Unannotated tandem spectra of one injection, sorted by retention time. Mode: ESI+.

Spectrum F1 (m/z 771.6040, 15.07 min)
151.080 40
215.168 35
255.050 30
311.833 26
467.370 55
530.727 35
600.494 37
771.607 999

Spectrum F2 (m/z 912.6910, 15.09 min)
432.078 50
625.439 58
626.922 55
808.531 64
851.355 83
885.598 50
885.688 53
886.475 55
895.461 50
912.681 999

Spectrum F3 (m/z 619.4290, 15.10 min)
177.045 33
275.080 44
301.109 37
335.282 70
527.498 44
534.161 33
557.488 32
591.363 35
619.438 999

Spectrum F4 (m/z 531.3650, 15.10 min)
177.107 580
253.060 580
277.106 935
277.135 677
317.093 741
329.734 580
361.094 580
405.273 902
447.394 967
487.275 999
514.259 773

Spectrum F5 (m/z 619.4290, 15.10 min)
272.974 999

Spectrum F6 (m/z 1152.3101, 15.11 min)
241.077 301
274.927 317
357.065 365
447.107 301
629.940 317
789.213 999
862.081 301
890.105 349
965.321 285
970.010 285
1070.964 428
1107.237 349
1131.151 333
1135.505 412

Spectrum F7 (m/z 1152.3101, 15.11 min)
278.279 380
529.210 480
607.205 500
649.146 600
703.850 539
703.933 440
903.760 999

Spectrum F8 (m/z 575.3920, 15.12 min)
154.965 799
265.022 628
287.014 514
301.102 656
338.142 656
344.186 542
359.145 599
372.096 999
403.163 514
438.920 599

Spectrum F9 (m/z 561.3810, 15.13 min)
172.130 999
377.885 807
424.965 922
430.245 807
439.815 845
447.331 807

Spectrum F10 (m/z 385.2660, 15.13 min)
167.074 609
172.010 512
173.020 536
251.073 853
344.022 999

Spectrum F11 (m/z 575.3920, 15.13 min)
98.984 487
145.105 609
153.084 536
333.205 439
345.150 487
375.271 999
380.067 560
381.106 487
385.349 439
414.076 439
549.274 439
558.485 634

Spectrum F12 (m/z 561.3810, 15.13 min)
319.052 999
341.016 749
430.235 749
520.443 916

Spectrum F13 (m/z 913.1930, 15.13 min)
298.090 62
325.978 65
379.099 60
411.049 57
459.675 74
538.367 54
641.935 65
648.403 89
699.370 62
811.863 57
871.636 122
890.871 71
896.273 54
898.791 60
913.184 999

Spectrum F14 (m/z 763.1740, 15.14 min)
107.964 16
207.032 15
223.089 16
224.088 18
247.047 13
281.059 16
282.041 33
282.054 23
283.049 13
283.064 21
284.045 11
285.053 11
303.117 15
341.028 23
344.006 24
344.018 17
345.018 13
359.071 12
374.114 11
389.438 18
431.085 27
433.087 25
501.064 19
505.136 12
507.098 11
508.093 16
508.111 37
566.917 12
621.420 13
679.593 15
714.003 13
745.451 12
763.171 999

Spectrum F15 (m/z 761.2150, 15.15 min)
147.064 215
149.069 160
207.037 278
221.089 140
223.074 133
281.047 373
281.059 749
282.043 245
282.059 747
283.045 518
283.053 999
284.056 134
341.015 168
341.031 159
342.014 157
344.023 235
355.069 143
356.075 235
372.121 280
417.017 95
417.034 308
418.043 154
429.093 222
430.100 244
430.112 92
431.089 832
432.083 235
432.099 191
441.389 92
504.114 174
504.126 361
505.079 95
505.107 675
506.108 397
507.095 159
703.750 109

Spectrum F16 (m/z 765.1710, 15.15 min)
245.109 20
369.219 25
383.028 26
435.179 27
440.114 18
508.128 33
553.356 20
637.017 26
681.261 44
691.509 49
750.505 26
765.178 999

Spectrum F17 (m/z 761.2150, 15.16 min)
221.077 102
221.087 177
222.089 171
223.083 122
281.053 999
281.067 186
282.045 376
282.060 740
283.056 519
284.047 105
296.224 168
326.976 140
342.012 179
343.021 259
357.071 313
372.922 108
402.981 94
416.058 160
417.034 146
418.041 125
421.178 111
429.083 125
429.112 117
431.080 351
431.094 324
432.092 283
503.114 111
504.106 174
504.123 439
505.101 322
506.112 584
507.108 322
525.070 125
538.352 145
693.479 111
761.224 285

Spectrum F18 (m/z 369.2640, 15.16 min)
59.060 666
90.981 999
99.005 820
119.082 564
139.057 564
149.084 589
164.117 999
190.049 641
220.112 512
221.110 461
285.103 461
292.158 512
297.165 461
323.182 973
324.311 538
327.955 461
327.982 461
328.969 461
352.225 641
369.260 461

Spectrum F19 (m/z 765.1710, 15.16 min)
171.064 24
191.077 57
404.989 22
417.118 22
419.064 40
427.016 25
506.051 29
547.848 24
561.864 22
562.890 27
598.355 22
619.954 41
696.141 25
736.495 24
761.962 109
765.176 999

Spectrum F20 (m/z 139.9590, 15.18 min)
69.035 282
80.973 136
94.064 55
98.978 55
100.078 999

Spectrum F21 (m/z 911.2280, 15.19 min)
430.899 543
451.930 521
611.387 391
635.001 391
766.945 391
776.030 999
826.979 413
853.638 521
871.195 586

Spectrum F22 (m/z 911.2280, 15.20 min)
254.303 191
299.097 104
415.863 104
431.723 145
548.441 110
553.422 104
575.404 104
640.123 139
647.082 157
728.535 162
733.709 104
780.926 122
821.590 371
830.221 139
844.582 145
866.475 104
878.149 104
911.230 999

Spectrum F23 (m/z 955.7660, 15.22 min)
424.202 29
581.070 29
797.643 32
871.585 26
938.861 26
955.756 999

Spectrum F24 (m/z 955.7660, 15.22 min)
421.939 39
423.222 87
450.354 37
924.628 46
955.753 999

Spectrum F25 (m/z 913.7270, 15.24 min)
251.122 817
293.156 636
477.265 726
524.001 575
534.101 636
620.121 999
645.086 606
679.891 575
871.501 726
879.388 606
885.582 545

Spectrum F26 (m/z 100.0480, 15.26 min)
58.021 168
58.028 620
58.042 146
69.034 999
98.059 613

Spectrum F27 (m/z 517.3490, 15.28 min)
220.098 793
305.110 723
307.273 999
315.154 930
317.158 655
324.174 689

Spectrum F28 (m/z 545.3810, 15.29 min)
183.006 245
205.060 999
205.978 204
232.993 622
239.171 194
249.182 184
268.125 204
401.147 184
454.289 224
463.188 194
499.298 255

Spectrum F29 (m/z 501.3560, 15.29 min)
134.999 565
273.072 413
295.170 999
397.158 391
418.954 478
456.245 434

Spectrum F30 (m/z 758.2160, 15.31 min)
147.068 73
147.077 45
195.008 31
221.075 67
221.085 109
222.087 105
266.998 37
281.053 999
281.064 363
282.044 70
282.055 64
282.065 43
295.103 73
341.026 276
342.014 63
355.069 234
355.089 79
415.038 76
415.055 46
422.961 30
429.092 384
429.108 75
430.102 149
501.765 69
503.087 34
503.115 384
504.091 37
504.111 192
504.129 93
505.094 40
563.092 37
591.318 31
657.322 31
672.024 106
695.397 43
758.225 198

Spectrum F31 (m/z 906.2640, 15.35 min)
207.036 86
221.084 31
222.094 32
281.048 115
281.066 86
295.105 84
296.101 44
337.233 34
355.045 48
355.070 392
356.072 89
357.107 51
369.106 48
369.132 70
371.767 31
373.079 36
400.980 50
429.088 999
430.106 125
431.082 36
523.359 58
578.940 41
627.887 32
649.474 51
652.156 39
668.641 31
677.484 31
906.260 181

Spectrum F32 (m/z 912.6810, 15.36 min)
296.952 167
357.058 144
358.075 144
390.236 243
431.085 152
539.250 137
656.017 243
670.205 273
786.858 197
798.838 137
830.979 152
844.491 159
844.572 137
867.017 197
885.266 212
896.345 144
912.669 999

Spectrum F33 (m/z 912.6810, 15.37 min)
418.046 141
579.133 62
757.405 69
831.537 62
912.682 999

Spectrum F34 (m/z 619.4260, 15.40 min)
98.990 895
177.090 827
251.169 999
278.283 689
560.415 999
560.980 723
578.402 620
578.984 654

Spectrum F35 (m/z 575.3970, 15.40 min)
133.087 58
177.091 55
256.272 171
297.225 193
370.099 53
491.377 71
494.971 76
519.132 55
519.351 50
529.282 53
548.260 55
570.861 127
575.400 999

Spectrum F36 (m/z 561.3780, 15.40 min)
89.060 513
133.094 999
158.968 756
195.123 540
232.103 648
263.029 810
269.261 540
393.023 540
399.200 756
430.218 486
439.790 486
439.832 864
521.371 675

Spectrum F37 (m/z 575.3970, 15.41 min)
104.989 558
107.965 488
236.101 465
247.144 604
292.225 465
390.282 488
471.383 535
478.180 418
478.800 999
521.234 558
564.394 581

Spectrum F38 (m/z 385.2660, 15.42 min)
134.994 999
135.080 343
174.129 375
206.131 515
259.132 328
272.083 343
316.226 297
329.162 827
346.138 281

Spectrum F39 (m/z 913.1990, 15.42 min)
429.074 333
431.101 261
567.320 999
633.589 261
700.477 319
728.692 304
852.726 261
876.557 261

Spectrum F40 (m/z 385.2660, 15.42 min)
125.023 351
126.970 456
127.108 316
150.099 351
187.069 316
191.072 999
211.031 456
217.099 316
251.122 403
293.175 491
302.078 351
317.147 351
343.322 526

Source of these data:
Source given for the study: cover crops
Preparation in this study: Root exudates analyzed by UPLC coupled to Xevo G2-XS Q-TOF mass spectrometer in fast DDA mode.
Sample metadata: material: root exudate
Data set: CoverCrop RootExudates LCMS/MS DDA
Tags: cover crops
